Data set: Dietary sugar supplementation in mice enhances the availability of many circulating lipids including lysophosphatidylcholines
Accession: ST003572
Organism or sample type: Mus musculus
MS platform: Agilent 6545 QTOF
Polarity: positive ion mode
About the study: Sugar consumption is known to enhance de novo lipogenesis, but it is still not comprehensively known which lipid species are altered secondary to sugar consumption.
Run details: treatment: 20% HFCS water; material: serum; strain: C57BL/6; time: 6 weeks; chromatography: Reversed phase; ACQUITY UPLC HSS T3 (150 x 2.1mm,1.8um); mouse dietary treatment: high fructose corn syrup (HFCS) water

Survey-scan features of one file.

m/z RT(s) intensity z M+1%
418.9 614 2.1e3 - -
396.9 614 1.9e3 - -
770.8 614 1.2e3 - -
214.9 614 7.5e2 - -
632.8 614 4.9e2 - -
1012.7 614 3.7e2 - -
792.8 614 8.9e2 - -
990.7 614 5.7e2 - -
412.9 614 5.4e2 - -
250.2 614 4.3e2 - -
519.4 614 4.2e2 - -
1122.7 614 4.1e2 - -
414.3 614 4.0e2 - -
681.5 614 3.5e2 - -
280.3 615 1.6e3 - -
306.3 615 1.4e3 - -
408.3 615 1.1e3 - -
302.2 615 6.3e2 - -
612.5 615 5.1e2 - -
404.4 615 4.8e2 - -
382.4 615 3.6e2 - -
236.9 615 5.5e2 - -
279.2 615 5.2e2 - -
228.2 616 4.8e2 - -
523.3 617 5.6e2 1 55
792.8 617 7.4e2 - -
504.4 617 6.0e2 - -
565.6 617 4.8e2 - -
612.5 618 1.8e3 1 37
504.7 618 5.6e2 - -
660.5 619 3.7e2 - -
489.7 622 6.9e2 - -
473.4 622 3.5e2 - -
616.0 622 4.5e2 - -
490.0 623 5.9e2 - -
458.4 625 1.4e3 1 27
705.0 625 8.7e2 - -
290.3 625 5.6e2 - -
792.8 625 5.6e2 - -
568.5 628 1.3e3 1 37
